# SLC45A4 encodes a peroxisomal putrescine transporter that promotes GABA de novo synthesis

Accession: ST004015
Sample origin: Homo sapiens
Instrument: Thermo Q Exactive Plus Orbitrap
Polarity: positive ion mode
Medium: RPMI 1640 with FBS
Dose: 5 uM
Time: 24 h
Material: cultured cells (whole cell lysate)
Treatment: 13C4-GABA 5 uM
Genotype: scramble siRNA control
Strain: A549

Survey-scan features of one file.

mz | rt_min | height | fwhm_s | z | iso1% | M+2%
184.073 | 6.17 | 6.3e4 | 10 | - | - | -
632.760 | 6.17 | 6.0e4 | 4 | - | - | -
530.846 | 6.17 | 5.8e4 | 3 | - | - | -
408.342 | 6.17 | 5.7e4 | 5 | - | - | -
574.880 | 6.17 | 4.9e4 | 6 | - | - | -
674.674 | 6.17 | 4.5e4 | 6 | - | - | -
383.107 | 6.17 | 4.1e4 | 6 | - | - | -
420.868 | 6.17 | 4.0e4 | 5 | - | - | -
534.804 | 6.17 | 3.9e4 | 4 | - | - | -
437.205 | 6.17 | 3.9e4 | 3 | - | - | -
358.813 | 6.17 | 3.8e4 | 5 | - | - | -
486.836 | 6.17 | 3.7e4 | 3 | - | - | -
135.080 | 6.17 | 3.6e4 | 7 | - | - | -
247.094 | 6.17 | 3.6e4 | 9 | - | - | -
107.622 | 6.17 | 3.3e4 | 6 | - | - | -
314.787 | 6.18 | 2.9e5 | 10 | - | - | -
312.901 | 6.18 | 2.4e5 | 10 | - | - | -
156.042 | 6.18 | 2.0e5 | 8 | - | - | -
336.870 | 6.18 | 1.6e5 | 6 | - | - | -
320.876 | 6.18 | 1.6e5 | 5 | - | - | -
140.959 | 6.18 | 1.5e5 | 7 | - | - | -
314.897 | 6.18 | 1.0e5 | 9 | - | - | -
497.154 | 6.18 | 8.6e4 | 9 | - | - | -
340.829 | 6.18 | 7.8e4 | 11 | - | - | -
77.927 | 6.18 | 7.7e4 | 8 | - | - | -
119.925 | 6.18 | 7.1e4 | 6 | - | - | -
302.904 | 6.18 | 6.9e4 | 5 | - | - | -
636.718 | 6.18 | 6.9e4 | 8 | - | - | -
298.922 | 6.18 | 6.6e4 | 12 | - | - | -
416.854 | 6.18 | 5.9e4 | 5 | - | - | -
331.151 | 6.18 | 5.5e4 | 15 | - | - | -
476.762 | 6.18 | 5.4e4 | 8 | - | - | -
314.844 | 6.18 | 5.0e4 | 11 | - | - | -
418.869 | 6.18 | 5.0e4 | 8 | - | - | -
434.866 | 6.18 | 4.0e4 | 3 | - | - | -
209.105 | 6.18 | 4.0e4 | 5 | - | - | -
303.119 | 6.18 | 3.9e4 | 10 | - | - | -
532.824 | 6.18 | 3.8e4 | 3 | - | - | -
171.973 | 6.18 | 3.6e4 | 6 | - | - | -
159.185 | 6.19 | 2.8e5 | 9 | - | - | -
